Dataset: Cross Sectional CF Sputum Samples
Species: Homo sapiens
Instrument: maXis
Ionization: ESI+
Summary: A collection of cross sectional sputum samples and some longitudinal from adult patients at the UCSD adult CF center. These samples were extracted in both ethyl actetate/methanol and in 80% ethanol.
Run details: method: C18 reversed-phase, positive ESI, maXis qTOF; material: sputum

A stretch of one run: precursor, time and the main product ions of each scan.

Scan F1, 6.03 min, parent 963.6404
(101.0354,78)
(184.0490,121)
(211.1322,73)
(237.0989,72)
(327.0995,78)
(341.2920,414)
(342.2963,226)
(388.4409,75)
(425.1392,72)
(464.2513,93)
(465.3169,119)
(481.3770,73)
(482.3178,999)
(482.3646,94)
(483.3221,301)
(526.2822,169)
(766.5775,79)
(782.5844,75)

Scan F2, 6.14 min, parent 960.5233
(120.0507,407)
(237.1048,999)
(238.1059,180)
(466.3239,146)
(488.3054,153)
(490.3189,319)
(520.3019,155)
(538.2245,148)
(546.2513,139)
(683.3083,151)
(685.8502,119)
(686.2664,121)
(782.3928,122)
(792.4017,119)
(810.5931,133)
(816.5794,130)
(833.0052,122)
(880.4347,153)

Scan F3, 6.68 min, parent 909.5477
(86.0616,65)
(99.0107,63)
(123.0133,75)
(184.0491,144)
(217.1192,70)
(283.0014,171)
(334.2644,65)
(340.2775,70)
(409.0739,75)
(429.2923,116)
(430.2910,70)
(450.3795,62)
(494.5681,101)
(553.2531,999)
(554.2591,404)
(555.2612,200)
(627.5476,64)
(909.5538,118)

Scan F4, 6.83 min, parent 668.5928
(117.0575,52)
(124.0565,54)
(138.0223,57)
(149.1037,52)
(185.0516,49)
(264.2463,58)
(281.2362,51)
(283.2500,78)
(286.1249,54)
(311.2772,74)
(325.3148,52)
(343.0299,55)
(534.3712,51)
(552.3307,50)
(636.4746,55)
(661.2966,53)
(666.7162,51)
(668.5935,999)

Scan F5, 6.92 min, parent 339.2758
(93.9713,542)
(108.0491,999)
(120.0475,518)
(121.0625,493)
(161.1115,814)
(173.0537,728)
(184.1419,752)
(214.0744,851)
(214.1095,826)
(232.0988,579)
(233.0964,579)
(235.0918,789)
(258.1713,506)
(282.2974,555)
(296.1395,839)
(296.1690,654)
(324.3152,826)
(337.1968,604)

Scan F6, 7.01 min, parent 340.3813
(95.0500,105)
(102.0533,82)
(111.0690,91)
(137.0713,129)
(225.1099,74)
(265.1592,74)
(279.1528,76)
(280.1469,91)
(281.1327,129)
(296.1361,82)
(296.1790,76)
(296.3228,113)
(300.1060,79)
(321.3609,89)
(323.2512,84)
(324.3058,194)
(325.3156,130)
(340.3807,999)

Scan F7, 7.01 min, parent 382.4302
(95.0480,59)
(97.0300,72)
(100.0363,61)
(153.0258,78)
(163.0529,57)
(184.1850,64)
(186.2007,85)
(214.2286,58)
(233.0750,65)
(242.2696,64)
(298.1702,87)
(324.3134,59)
(339.1489,64)
(346.2369,61)
(363.3181,59)
(376.7828,64)
(380.1630,57)
(382.4305,999)

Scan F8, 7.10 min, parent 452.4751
(102.0581,56)
(116.0765,56)
(123.0488,53)
(167.2178,54)
(177.1332,63)
(187.0105,181)
(195.0811,68)
(200.1779,110)
(215.2283,53)
(228.2111,139)
(229.2118,56)
(241.0647,58)
(243.2755,53)
(257.2237,72)
(257.2566,55)
(352.2922,55)
(394.1551,55)
(452.4758,999)

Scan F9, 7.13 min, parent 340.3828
(98.9471,127)
(114.0949,110)
(114.9312,170)
(124.9687,200)
(172.0605,88)
(173.1471,86)
(174.0325,88)
(235.0984,116)
(236.2155,144)
(238.0984,108)
(252.7952,90)
(263.2953,112)
(264.2511,112)
(297.1352,123)
(312.1485,86)
(315.1412,99)
(322.3355,101)
(340.3814,999)

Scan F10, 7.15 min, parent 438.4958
(110.0614,40)
(145.0744,30)
(153.1000,28)
(154.9779,31)
(182.0357,49)
(186.1984,40)
(200.1145,30)
(213.0667,29)
(214.2299,77)
(226.2356,59)
(242.2661,78)
(278.2540,42)
(324.6523,30)
(348.8579,31)
(350.1587,38)
(404.1280,45)
(419.1640,37)
(438.4967,999)

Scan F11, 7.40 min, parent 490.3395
(85.0647,66)
(95.0521,112)
(165.0702,65)
(184.0558,65)
(242.2672,125)
(249.0533,127)
(270.2993,65)
(305.1183,319)
(306.1232,138)
(307.1251,68)
(361.1842,999)
(362.1886,341)
(362.2577,75)
(417.2437,335)
(418.2427,79)
(473.3089,70)
(474.3165,68)
(488.4516,85)

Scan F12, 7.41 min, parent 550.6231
(97.0655,85)
(124.0500,72)
(184.8605,65)
(188.8748,72)
(199.1032,79)
(270.2961,68)
(282.3145,65)
(284.2820,66)
(298.3424,99)
(322.3423,72)
(354.3524,77)
(502.3983,85)
(508.5424,105)
(520.5157,66)
(532.5765,73)
(535.5903,66)
(547.4607,68)
(550.6230,999)

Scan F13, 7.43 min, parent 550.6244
(79.0147,121)
(81.0268,91)
(89.0201,203)
(99.0225,97)
(121.0736,84)
(137.1108,121)
(169.0660,97)
(177.1012,118)
(207.0268,114)
(217.0518,114)
(270.2629,98)
(291.2212,89)
(296.3169,87)
(378.3079,92)
(525.2813,89)
(531.3651,86)
(548.5673,87)
(550.6224,999)

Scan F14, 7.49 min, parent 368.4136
(95.0427,76)
(98.0237,80)
(98.9513,90)
(101.0312,82)
(141.0384,72)
(172.1147,105)
(181.0120,88)
(196.0677,125)
(217.0869,86)
(226.1401,78)
(254.0888,98)
(308.1772,78)
(309.9491,87)
(325.3432,75)
(326.3911,76)
(351.3679,91)
(352.3499,177)
(368.4146,999)

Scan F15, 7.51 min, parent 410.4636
(85.0628,101)
(99.0088,73)
(100.0047,76)
(107.0140,67)
(109.0685,101)
(115.0377,83)
(175.0673,74)
(184.0504,67)
(186.1998,81)
(195.0977,104)
(214.2294,77)
(229.1071,82)
(245.1128,72)
(259.2011,76)
(296.2069,71)
(341.6877,78)
(394.2182,63)
(410.4625,999)

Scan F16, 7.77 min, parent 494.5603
(87.0608,115)
(104.0903,96)
(124.9706,100)
(184.0501,314)
(197.1411,121)
(209.0342,134)
(209.7998,100)
(212.9734,111)
(232.9172,101)
(242.2325,101)
(264.2536,98)
(323.3420,98)
(329.0690,119)
(334.9481,134)
(352.2817,103)
(478.4545,109)
(492.5322,117)
(494.5612,999)
